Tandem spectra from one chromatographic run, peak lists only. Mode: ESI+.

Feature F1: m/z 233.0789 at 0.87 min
98.1057 | 5
113.0583 | 5
117.0963 | 5
133.1037 | 6
153.0854 | 6
155.0667 | 6
157.1186 | 4
173.0830 | 5
179.0638 | 5
186.1817 | 5
187.0683 | 5
187.0981 | 8
188.1280 | 6
191.0877 | 4
193.0887 | 4
197.0611 | 4
197.1209 | 9
199.0942 | 6
217.1063 | 9
217.1426 | 12
231.1762 | 4
233.0787 | 100

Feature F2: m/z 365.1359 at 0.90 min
90.9783 | 12
99.0797 | 11
106.0383 | 10
122.0805 | 35
148.0608 | 10
157.1249 | 25
167.0674 | 22
183.0999 | 30
188.0701 | 16
193.0907 | 9
194.1427 | 9
200.0920 | 10
205.1022 | 14
211.1305 | 9
233.0819 | 30
245.0829 | 12
261.0410 | 9
331.0177 | 12
349.2575 | 13
350.2663 | 13
363.1536 | 10
365.1369 | 100

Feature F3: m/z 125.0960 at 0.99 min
105.0725 | 14
106.9902 | 11
107.0837 | 25
108.9378 | 7
109.0642 | 10
125.0982 | 100

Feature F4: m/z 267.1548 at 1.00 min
93.0666 | 7
141.0948 | 8
151.1126 | 8
153.0874 | 10
165.0893 | 7
185.2049 | 7
193.1303 | 8
197.1302 | 9
209.1133 | 13
209.1709 | 8
210.1596 | 6
213.1272 | 10
231.1543 | 7
240.1050 | 10
249.1423 | 17
249.1642 | 11
250.1826 | 10
251.1846 | 28
260.8966 | 7
265.1435 | 6
265.1844 | 7
267.1557 | 100

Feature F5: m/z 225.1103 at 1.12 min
97.0645 | 10
107.0883 | 10
115.0730 | 7
119.0846 | 7
123.0819 | 13
127.1094 | 10
132.0731 | 12
133.1198 | 9
137.0617 | 15
143.1080 | 10
147.0982 | 12
151.0399 | 7
155.1092 | 8
159.9656 | 9
167.1402 | 8
177.9850 | 8
183.0953 | 4
207.1392 | 30
209.1066 | 4
209.1316 | 11
225.1092 | 100

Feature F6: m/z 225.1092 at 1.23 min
105.0371 | 15
110.9732 | 12
114.0929 | 26
123.0819 | 11
127.0740 | 10
127.1150 | 16
131.1092 | 11
143.1068 | 10
151.1141 | 12
153.1336 | 9
165.1596 | 12
167.0650 | 11
169.1124 | 12
178.1106 | 18
185.0573 | 14
187.0477 | 8
191.0639 | 12
197.0128 | 10
202.9778 | 13
207.1360 | 25
209.1506 | 17
225.1107 | 100

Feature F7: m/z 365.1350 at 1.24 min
117.0913 | 26
117.1076 | 15
123.0451 | 14
143.1139 | 14
157.1201 | 49
167.0350 | 17
183.0997 | 13
185.0994 | 17
187.0686 | 12
188.0717 | 100
189.9945 | 16
193.0508 | 12
205.0962 | 64
207.0982 | 12
219.0117 | 12
223.0510 | 13
227.1187 | 11
233.0031 | 15
253.1489 | 12
275.1301 | 13
324.1217 | 13
349.2595 | 33

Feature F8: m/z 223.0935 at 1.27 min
99.0714 | 13
101.0609 | 11
118.0674 | 5
120.0807 | 10
125.0928 | 9
127.1106 | 11
131.0703 | 7
147.1041 | 12
149.1059 | 14
161.0957 | 10
166.0842 | 8
177.1063 | 10
187.0954 | 8
189.1304 | 11
205.1052 | 13
205.1628 | 9
207.1008 | 15
208.1653 | 10
223.0931 | 100

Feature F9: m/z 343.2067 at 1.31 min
105.0315 | 12
163.0760 | 42
163.1195 | 5
164.0812 | 11
181.0799 | 8
183.0987 | 100
184.1044 | 14
209.0695 | 4
327.1979 | 13

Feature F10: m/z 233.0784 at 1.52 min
109.0610 | 6
111.0807 | 5
145.0978 | 5
155.0738 | 3
172.9883 | 4
173.0803 | 2
175.0920 | 4
181.0861 | 6
198.0540 | 3
199.0795 | 2
199.1412 | 5
201.0440 | 4
213.9216 | 4
215.0947 | 5
215.1221 | 5
216.0782 | 5
217.1068 | 23
217.1516 | 5
217.1926 | 6
230.9646 | 2
233.0783 | 100

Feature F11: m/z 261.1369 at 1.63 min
111.0804 | 41
118.9816 | 63
133.0907 | 42
139.0381 | 54
141.0926 | 48
141.9652 | 45
165.1230 | 64
173.0733 | 41
184.1002 | 42
188.0682 | 54
198.1126 | 47
207.1591 | 48
209.1529 | 83
218.1373 | 42
225.1536 | 100
226.1660 | 50
227.0708 | 62
227.1683 | 76
233.0673 | 48
243.0765 | 60
244.1159 | 83
245.0761 | 61

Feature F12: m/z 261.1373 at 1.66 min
105.0669 | 37
113.0944 | 46
132.1024 | 70
144.0827 | 30
147.1184 | 29
154.9848 | 31
173.0874 | 40
173.9913 | 33
183.1052 | 51
197.0354 | 42
198.1115 | 31
203.0648 | 56
205.1802 | 30
207.1446 | 60
209.1522 | 34
225.1115 | 100
242.0180 | 36
243.0547 | 48
244.0980 | 45
244.1498 | 79
245.0945 | 33
251.0788 | 37

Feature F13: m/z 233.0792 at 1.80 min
95.0527 | 4
97.0664 | 3
104.0398 | 4
113.0584 | 3
118.0642 | 3
130.1253 | 3
157.0971 | 5
161.0956 | 4
163.0851 | 3
169.0869 | 3
173.0789 | 6
173.1135 | 3
179.1044 | 4
197.1174 | 3
199.0969 | 4
199.1557 | 3
215.1255 | 4
215.1709 | 3
217.0760 | 3
217.1103 | 23
217.1443 | 11
233.0793 | 100

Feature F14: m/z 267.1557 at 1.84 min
104.0578 | 4
109.0323 | 7
121.0855 | 5
149.1040 | 7
156.0794 | 5
159.1216 | 4
163.1343 | 4
179.0637 | 3
181.0860 | 8
191.1037 | 5
195.0186 | 4
196.0980 | 3
209.0776 | 4
213.0851 | 6
222.1450 | 4
233.1075 | 3
233.1844 | 4
249.1497 | 7
251.0873 | 5
251.1409 | 4
265.1607 | 4
267.1588 | 100

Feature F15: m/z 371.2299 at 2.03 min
89.0575 | 23
101.0557 | 8
133.0859 | 48
137.0629 | 8
147.0744 | 10
155.0466 | 9
159.0208 | 9
173.0757 | 10
177.1136 | 20
178.1142 | 11
183.1017 | 16
190.0448 | 8
225.1643 | 9
266.1918 | 9
267.1561 | 9
277.0752 | 8
294.9931 | 9
309.1821 | 9
346.2588 | 11
353.0595 | 15
369.1176 | 12
371.2325 | 100

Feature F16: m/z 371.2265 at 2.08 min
89.0578 | 61
101.0663 | 22
124.0365 | 23
133.0875 | 100
134.0897 | 49
156.0890 | 31
158.1160 | 29
177.1112 | 33
213.1078 | 24
221.1376 | 39
228.0657 | 24
242.0888 | 26
283.1743 | 23
311.0561 | 26
313.2049 | 26
347.2053 | 30
351.0578 | 32
351.8669 | 25
353.2031 | 25
369.1149 | 44
369.1856 | 28
369.2377 | 30

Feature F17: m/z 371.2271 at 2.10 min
89.0581 | 8
111.0721 | 6
127.0842 | 6
133.0839 | 13
177.1101 | 17
177.1300 | 6
183.0983 | 7
192.0867 | 6
211.0842 | 7
224.9844 | 6
246.1871 | 7
267.1732 | 5
309.1761 | 6
327.2002 | 8
355.1027 | 6
369.0581 | 6
369.1092 | 10
369.1411 | 8
369.1783 | 15
369.2609 | 6
369.2964 | 6
371.2306 | 100

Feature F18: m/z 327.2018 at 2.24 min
89.0596 | 14
90.0531 | 5
91.0730 | 7
107.0372 | 4
125.0587 | 4
129.1006 | 4
133.0837 | 26
134.0856 | 7
155.1106 | 4
156.0761 | 5
175.1283 | 4
177.1099 | 20
200.1070 | 6
221.1427 | 6
227.9724 | 5
235.1442 | 5
309.2273 | 20
310.2190 | 8
317.1181 | 6
325.1327 | 4
325.1611 | 11
327.2036 | 100

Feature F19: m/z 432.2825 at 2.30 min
89.0582 | 10
123.0461 | 6
131.0766 | 5
133.0850 | 18
133.1207 | 5
177.1134 | 15
178.1122 | 6
185.0820 | 5
194.0916 | 5
205.1259 | 5
221.1359 | 5
244.1376 | 6
251.1361 | 5
267.1215 | 4
303.0865 | 6
328.1971 | 7
387.1581 | 5
415.2531 | 100
416.2615 | 8
417.2517 | 6
430.2884 | 6
432.2783 | 80

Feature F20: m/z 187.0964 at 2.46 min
79.0549 | 7
95.0837 | 7
96.0860 | 5
106.0721 | 5
107.0845 | 5
109.0659 | 7
113.0576 | 9
117.0190 | 5
123.0811 | 65
127.1075 | 4
128.0795 | 5
133.0659 | 4
135.0854 | 10
141.0916 | 12
142.0930 | 5
151.0753 | 16
153.0905 | 32
159.0998 | 8
169.0855 | 31
170.0881 | 6
171.1021 | 29
187.0984 | 100

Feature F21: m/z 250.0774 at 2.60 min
99.0378 | 17
107.0501 | 39
131.0444 | 18
151.0723 | 26
158.9919 | 20
171.1153 | 30
175.1375 | 39
184.0535 | 30
191.0656 | 17
193.0606 | 33
195.0232 | 27
212.1021 | 21
214.1156 | 19
215.0572 | 20
215.1253 | 21
219.1015 | 17
227.1161 | 23
233.0812 | 22
233.1305 | 26
237.0291 | 38
242.1232 | 28
250.0797 | 100

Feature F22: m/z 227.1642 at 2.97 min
95.0497 | 12
99.0446 | 11
109.1011 | 29
121.0622 | 5
123.0798 | 14
127.1117 | 62
133.1010 | 5
139.1128 | 6
140.1142 | 6
149.0592 | 11
149.1343 | 5
151.1100 | 26
167.1435 | 7
169.1228 | 20
173.1319 | 9
183.1012 | 6
191.1076 | 10
191.1429 | 22
209.0789 | 6
209.1541 | 100
211.1297 | 6
227.1616 | 51

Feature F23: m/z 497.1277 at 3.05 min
181.0501 | 100
182.0518 | 13
199.0598 | 9
267.1565 | 24
279.1326 | 5
297.1506 | 6
325.0937 | 7
343.1035 | 11
495.2759 | 13

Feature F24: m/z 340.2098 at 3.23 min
86.0993 | 44
123.0802 | 54
127.0763 | 63
133.0883 | 78
177.0973 | 67
181.0525 | 100
183.1014 | 53
197.1141 | 42
223.1581 | 41
267.1555 | 48
289.1825 | 52
293.1335 | 70
303.2073 | 46
305.1750 | 72
307.1880 | 51
319.0969 | 76
321.2081 | 40
322.2057 | 58
323.1940 | 53
325.0854 | 73
325.1605 | 61
338.1032 | 58

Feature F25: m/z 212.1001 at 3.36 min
105.0333 | 37
149.0597 | 100
150.0629 | 11

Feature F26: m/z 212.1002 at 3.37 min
105.0333 | 34
149.0600 | 100
150.0627 | 10

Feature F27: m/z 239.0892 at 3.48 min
99.0837 | 4
102.9455 | 4
111.0468 | 3
111.0777 | 4
113.0687 | 3
123.1145 | 5
139.1100 | 3
140.1199 | 4
163.0747 | 10
167.0475 | 3
173.0010 | 3
175.1090 | 7
181.0868 | 4
181.9829 | 3
187.0934 | 4
187.1508 | 3
193.1228 | 3
203.1044 | 3
221.1318 | 6
221.1669 | 3
223.1350 | 6
239.0894 | 100

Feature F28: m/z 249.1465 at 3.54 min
95.0835 | 6
97.0658 | 5
99.0469 | 4
113.0908 | 5
115.1086 | 5
121.0989 | 8
135.0784 | 4
143.1082 | 4
145.0492 | 4
149.0413 | 5
159.1193 | 4
166.1311 | 4
171.1110 | 4
183.0825 | 5
189.0891 | 4
190.1350 | 4
191.1444 | 7
195.1507 | 4
219.0515 | 6
232.9739 | 4
233.1575 | 7
249.1451 | 100

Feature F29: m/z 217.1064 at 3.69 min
111.0443 | 12
111.0838 | 5
113.0616 | 4
119.0852 | 5
121.0663 | 4
128.0771 | 3
129.0805 | 7
135.0843 | 6
147.1185 | 6
149.0998 | 8
151.1384 | 5
153.0930 | 4
153.1207 | 3
155.0697 | 21
156.0720 | 3
165.0909 | 7
173.0777 | 36
174.0845 | 5
189.1109 | 3
199.0922 | 6
217.1089 | 100

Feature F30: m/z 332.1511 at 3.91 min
105.0365 | 7
149.0597 | 100
167.0690 | 6
209.1146 | 16
279.1999 | 4
295.1918 | 21
296.1915 | 8
297.1706 | 8

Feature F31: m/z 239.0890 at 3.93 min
105.0340 | 4
113.0761 | 3
117.0891 | 5
123.0452 | 2
137.0708 | 4
163.0758 | 12
163.1238 | 2
165.0858 | 2
165.1277 | 3
179.1037 | 4
181.0839 | 3
183.0607 | 2
194.0552 | 2
194.1118 | 3
203.0988 | 3
209.1430 | 2
220.0815 | 2
221.1376 | 5
223.0900 | 2
223.1290 | 8
229.1439 | 3
239.0884 | 100

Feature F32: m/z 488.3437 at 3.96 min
89.0625 | 15
103.0751 | 20
133.0834 | 30
147.1031 | 19
149.0943 | 24
175.1126 | 16
177.1290 | 18
193.1179 | 15
205.1198 | 16
211.1082 | 15
221.1505 | 25
267.1324 | 15
329.0977 | 18
396.1361 | 15
435.2805 | 24
436.2775 | 21
453.2834 | 16
453.3363 | 17
454.2527 | 16
471.2521 | 16
471.3295 | 19
488.3456 | 100

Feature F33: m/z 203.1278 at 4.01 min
123.1154 | 22
139.1215 | 7
143.9514 | 3
145.0869 | 9
156.1076 | 6
157.0909 | 17
157.1178 | 5
166.1535 | 7
167.0661 | 7
167.1532 | 4
169.0850 | 13
175.0997 | 4
185.1181 | 15
185.1556 | 4
187.0948 | 7
203.1298 | 100

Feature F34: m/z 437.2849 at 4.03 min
124.0550 | 3
143.1069 | 3
153.0898 | 2
155.1060 | 2
163.0795 | 2
179.0994 | 2
181.0536 | 4
207.1033 | 2
231.1646 | 3
279.1282 | 3
285.1332 | 2
308.1944 | 2
365.1920 | 2
401.1671 | 2
401.2479 | 4
417.2516 | 5
419.2429 | 3
419.2787 | 4
422.2932 | 3
435.2370 | 33
435.2670 | 33
437.2856 | 100

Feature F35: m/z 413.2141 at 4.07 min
145.0998 | 5
155.1059 | 6
173.0977 | 5
189.1168 | 4
193.1554 | 4
207.1406 | 4
209.1163 | 3
211.0955 | 3
221.1508 | 3
245.1380 | 3
267.1760 | 4
279.1579 | 3
293.2027 | 3
375.2529 | 4
377.2288 | 4
379.2464 | 11
380.2434 | 5
395.2458 | 5
396.2556 | 4
397.2212 | 3
411.2119 | 6
413.2144 | 100

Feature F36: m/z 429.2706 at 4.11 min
89.0598 | 18
103.0751 | 28
114.0893 | 10
133.0843 | 39
143.1101 | 13
147.1012 | 63
163.1118 | 11
165.0906 | 11
173.0975 | 11
177.1109 | 25
191.1249 | 14
209.1135 | 11
233.1542 | 12
257.1493 | 10
377.2299 | 22
393.2255 | 15
393.2608 | 11
395.2457 | 11
413.2458 | 22
427.1964 | 22
427.2680 | 44
429.2759 | 100

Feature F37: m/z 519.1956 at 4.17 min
113.0551 | 2
137.0614 | 2
161.0566 | 2
177.0615 | 2
227.1281 | 2
239.1261 | 2
245.1376 | 2
253.1494 | 2
273.1844 | 2
305.1701 | 2
319.6801 | 2
325.1417 | 16
463.3095 | 2
465.2882 | 2
467.3118 | 2
483.3022 | 2
487.2022 | 3
501.2872 | 5
503.3278 | 3
517.2620 | 3
517.3307 | 2
519.1955 | 100

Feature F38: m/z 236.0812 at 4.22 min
101.0598 | 6
111.0466 | 5
111.0804 | 2
124.0478 | 2
133.1019 | 2
145.0229 | 5
155.0688 | 9
157.0730 | 3
159.0654 | 4
163.0367 | 2
172.0512 | 2
173.0815 | 6
177.0423 | 2
179.0646 | 3
181.0391 | 7
189.0404 | 2
203.0221 | 4
214.0808 | 5
219.1607 | 4
227.1145 | 2
229.0764 | 4
236.0809 | 100

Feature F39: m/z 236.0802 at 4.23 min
108.0695 | 4
123.0840 | 3
133.0942 | 3
145.0146 | 4
150.0644 | 6
155.0692 | 16
156.0752 | 3
159.0730 | 5
163.0260 | 6
172.0561 | 4
173.0865 | 3
181.0378 | 8
185.0146 | 3
199.0778 | 3
200.1515 | 3
211.0664 | 3
214.0864 | 13
217.1053 | 4
218.1186 | 7
219.1475 | 12
229.0771 | 9
236.0810 | 100

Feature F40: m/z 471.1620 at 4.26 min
157.1016 | 4
165.0544 | 3
165.0915 | 5
171.1115 | 33
172.1210 | 6
186.1243 | 4
187.0975 | 4
226.2218 | 5
261.1118 | 11
291.1551 | 4
303.1947 | 3
315.1207 | 5
339.0717 | 3
388.2834 | 3
450.2497 | 5
453.2366 | 5
454.2337 | 4
469.1730 | 4
469.2403 | 7
469.2781 | 4
469.3125 | 5
471.1614 | 100

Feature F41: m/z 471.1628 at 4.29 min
102.0909 | 40
119.0842 | 15
123.0414 | 14
125.0935 | 21
133.0848 | 16
171.1113 | 40
209.1254 | 15
215.0335 | 14
226.2135 | 14
244.0588 | 13
261.1094 | 57
261.1989 | 17
281.1432 | 14
399.2550 | 14
417.2698 | 14
419.2460 | 15
435.2953 | 24
451.2389 | 16
452.2417 | 12
468.3199 | 13
469.2874 | 30
471.1642 | 100

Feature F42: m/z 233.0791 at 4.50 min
107.0873 | 10
109.1162 | 7
111.0422 | 16
125.0966 | 14
127.0487 | 8
135.0838 | 8
141.0990 | 8
153.0879 | 10
155.0718 | 6
171.0979 | 8
173.0819 | 17
189.1114 | 8
191.1663 | 12
197.1529 | 7
214.0560 | 6
214.1126 | 6
215.0731 | 8
216.0975 | 7
217.1079 | 54
217.1438 | 94
218.1483 | 13
233.0771 | 100

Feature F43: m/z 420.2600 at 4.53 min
95.0837 | 10
101.0596 | 10
119.0825 | 12
136.0842 | 12
155.1055 | 12
171.1414 | 8
175.1170 | 11
189.1115 | 24
213.1109 | 22
215.1292 | 50
216.1316 | 17
226.2181 | 9
227.1272 | 52
229.1472 | 11
231.1240 | 17
231.1617 | 8
245.1389 | 28
385.2248 | 100
386.2270 | 27
401.2525 | 13
403.2095 | 10
403.2467 | 14

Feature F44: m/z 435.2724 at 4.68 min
97.1029 | 2
99.0430 | 2
175.0752 | 2
189.1303 | 2
199.1306 | 2
203.1328 | 2
225.1417 | 2
227.1286 | 3
228.1321 | 2
229.1433 | 2
241.1441 | 1
245.1434 | 3
263.1574 | 2
375.2070 | 2
397.2202 | 2
399.2388 | 4
415.2291 | 2
416.2859 | 2
417.2607 | 3
419.2851 | 2
433.2530 | 15
435.2714 | 100

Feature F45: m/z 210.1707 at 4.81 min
82.0648 | 15
83.0704 | 13
99.0480 | 16
100.1015 | 19
105.0446 | 20
109.1148 | 16
113.0578 | 11
119.0842 | 12
121.0734 | 12
135.1161 | 14
146.0897 | 13
149.0588 | 100
149.1351 | 16
161.1113 | 16
166.0464 | 10
167.9555 | 11
169.0533 | 12
175.1133 | 10
181.0843 | 19
191.1072 | 14
193.1233 | 34
200.1288 | 13

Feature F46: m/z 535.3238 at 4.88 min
104.1044 | 7
184.0738 | 35
207.1404 | 6
227.1295 | 7
245.1380 | 5
249.1510 | 8
323.1806 | 4
335.1891 | 6
336.1870 | 5
355.2231 | 4
363.2116 | 5
369.2177 | 5
387.2392 | 6
393.2223 | 6
419.2390 | 23
477.2784 | 8
518.3251 | 29
519.3311 | 9
533.3058 | 41
533.3668 | 4
533.3900 | 5
535.3223 | 100

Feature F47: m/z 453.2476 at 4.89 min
123.0483 | 9
169.0942 | 12
185.1286 | 9
207.0988 | 11
209.0823 | 8
225.1445 | 8
227.1266 | 19
239.0891 | 8
265.1870 | 8
267.1172 | 8
267.1666 | 8
268.0906 | 8
289.2316 | 8
337.2051 | 8
339.2160 | 9
399.2389 | 10
401.2728 | 9
434.2520 | 14
437.2564 | 8
438.2661 | 9
451.2639 | 79
453.2457 | 100

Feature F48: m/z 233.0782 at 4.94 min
101.0552 | 6
109.0991 | 4
121.0665 | 8
127.0745 | 10
133.1029 | 6
133.1290 | 8
160.0865 | 4
169.0839 | 5
179.0067 | 5
181.0824 | 8
181.1181 | 3
189.1089 | 7
191.1532 | 5
197.1292 | 9
197.1879 | 6
199.0935 | 14
215.0790 | 6
215.1374 | 4
217.1063 | 66
217.1477 | 8
219.0992 | 7
233.0782 | 100

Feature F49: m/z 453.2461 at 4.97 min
121.1000 | 10
123.0402 | 10
145.1081 | 9
181.1244 | 12
183.0687 | 13
193.1759 | 8
221.1358 | 12
227.1296 | 17
240.2324 | 11
245.1355 | 8
267.1155 | 11
289.1314 | 11
309.1293 | 9
339.2493 | 8
383.2762 | 9
419.2909 | 9
433.3047 | 11
437.2599 | 15
439.1791 | 12
451.2593 | 63
451.2970 | 39
453.2434 | 100

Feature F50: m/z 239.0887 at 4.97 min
81.0764 | 8
95.0845 | 7
101.0593 | 6
111.0788 | 4
117.0896 | 14
123.0851 | 9
127.0741 | 5
153.0535 | 7
163.0737 | 26
178.1162 | 6
179.0076 | 5
193.1589 | 5
195.1258 | 5
221.1105 | 5
221.1477 | 4
223.1151 | 6
223.2095 | 6
225.0415 | 8
239.0876 | 100

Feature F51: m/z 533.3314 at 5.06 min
125.0958 | 31
184.0730 | 32
189.1156 | 25
217.1452 | 26
227.1290 | 13
231.1236 | 12
245.1441 | 23
345.2256 | 22
355.2123 | 33
359.2445 | 20
369.2238 | 15
373.2236 | 100
374.2229 | 16
387.2373 | 55
388.2390 | 12
393.2321 | 20
395.2422 | 12
497.3139 | 35
515.3151 | 55
516.3199 | 20
531.2943 | 40
531.3683 | 12

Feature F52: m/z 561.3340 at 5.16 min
125.0956 | 30
171.1016 | 26
175.0954 | 30
189.1119 | 72
213.1111 | 50
227.1267 | 58
228.1290 | 16
245.1385 | 33
355.2102 | 56
369.2280 | 33
373.2233 | 71
374.2267 | 21
387.2379 | 54
388.2415 | 24
401.2169 | 76
415.2330 | 37
525.3058 | 60
526.3098 | 22
543.3190 | 100
544.3223 | 46
559.3189 | 33
561.3392 | 67

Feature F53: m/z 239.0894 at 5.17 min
87.0836 | 13
105.0331 | 8
111.1110 | 11
117.0893 | 13
123.0433 | 8
123.0941 | 7
125.0924 | 11
163.0729 | 40
167.0730 | 12
193.1991 | 7
195.1168 | 7
195.1340 | 10
205.1224 | 8
205.1576 | 8
205.2030 | 10
211.2019 | 9
219.1157 | 7
221.1372 | 8
221.1971 | 8
222.1037 | 12
223.1380 | 7
239.0900 | 100

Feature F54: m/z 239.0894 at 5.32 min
83.0829 | 7
107.0859 | 8
115.0714 | 7
123.1246 | 8
124.0389 | 7
128.0149 | 6
159.1143 | 6
163.0773 | 19
163.1116 | 11
173.0946 | 5
177.1213 | 8
183.1178 | 8
195.1308 | 9
211.1193 | 7
221.1220 | 8
221.1607 | 6
223.1365 | 9
239.0891 | 100

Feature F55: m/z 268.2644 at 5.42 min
95.0863 | 2
97.0661 | 2
107.0837 | 3
111.1188 | 2
116.0680 | 2
123.1185 | 2
127.0766 | 2
141.1548 | 2
151.1013 | 2
157.1033 | 2
175.1112 | 2
183.0587 | 2
189.1961 | 2
195.1125 | 2
205.0358 | 2
211.0478 | 2
211.2052 | 3
234.1940 | 2
238.2568 | 2
249.1534 | 3
251.2082 | 2
268.2632 | 100

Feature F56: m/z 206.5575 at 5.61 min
95.0854 | 10
105.0329 | 100
147.1196 | 7
147.9765 | 11
150.9860 | 8
160.9900 | 10
169.0806 | 10
178.9988 | 34
187.1338 | 7
189.1241 | 6
189.1601 | 4
195.0496 | 11
197.0119 | 58
204.0579 | 23

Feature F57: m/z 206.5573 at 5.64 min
95.0846 | 9
97.1009 | 8
101.0565 | 7
105.0335 | 100
105.0593 | 9
106.0411 | 11
147.0530 | 9
160.9953 | 6
195.0498 | 13
197.0096 | 6
199.0159 | 10
204.0560 | 13

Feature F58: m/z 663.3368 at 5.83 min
125.0958 | 3
137.1001 | 2
223.1373 | 2
227.1260 | 4
249.1112 | 11
251.1261 | 2
253.2167 | 2
283.1768 | 2
305.1573 | 2
333.1966 | 2
355.1535 | 3
437.2136 | 6
438.2106 | 3
475.2283 | 17
476.2400 | 2
626.3469 | 2
627.4008 | 2
660.3860 | 2
661.3244 | 7
661.3854 | 9
661.4601 | 2
663.3344 | 100

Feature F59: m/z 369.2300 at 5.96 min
95.0508 | 7
101.0612 | 5
107.0708 | 15
113.1355 | 8
201.1468 | 5
282.2778 | 100
289.2698 | 4

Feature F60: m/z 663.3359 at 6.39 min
239.0864 | 1
265.1035 | 1
295.2075 | 1
309.1264 | 1
319.2242 | 1
365.1364 | 9
366.1389 | 2
385.2170 | 1
479.2773 | 1
543.3854 | 13
544.3899 | 4
545.3942 | 1
555.3063 | 1
559.3817 | 1
561.3915 | 2
562.3965 | 2
563.4020 | 3
564.4055 | 1
583.4438 | 1
661.3932 | 1
661.4272 | 1
663.3351 | 100

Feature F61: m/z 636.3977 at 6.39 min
133.0849 | 10
177.1111 | 10
365.1350 | 27
366.1381 | 12
513.3774 | 8
514.3780 | 6
539.4167 | 26
540.4228 | 7
556.4405 | 100
557.4481 | 26
633.3257 | 60
634.3281 | 30

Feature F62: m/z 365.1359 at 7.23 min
115.0836 | 4
117.0890 | 9
123.1123 | 6
130.9762 | 4
135.0029 | 4
145.0994 | 4
149.1339 | 6
151.0976 | 5
165.0774 | 6
166.1629 | 5
168.0557 | 4
173.1562 | 5
204.1793 | 5
226.9511 | 4
251.0482 | 5
277.1694 | 4
329.2881 | 4
347.1745 | 4
347.3255 | 8
363.2480 | 13
363.3029 | 5
365.1370 | 100

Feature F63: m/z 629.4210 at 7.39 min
133.0856 | 7
143.1064 | 2
177.1148 | 5
211.1546 | 2
269.1507 | 1
282.2556 | 2
283.2570 | 3
295.1925 | 2
333.1583 | 1
395.3574 | 1
415.2532 | 5
416.2502 | 1
424.3270 | 1
441.3392 | 2
609.4091 | 2
609.4520 | 2
611.4692 | 2
613.4561 | 2
626.4810 | 3
627.3800 | 4
627.4306 | 4
629.4238 | 100

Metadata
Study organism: Homo sapiens
Mass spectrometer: maXis
Preparation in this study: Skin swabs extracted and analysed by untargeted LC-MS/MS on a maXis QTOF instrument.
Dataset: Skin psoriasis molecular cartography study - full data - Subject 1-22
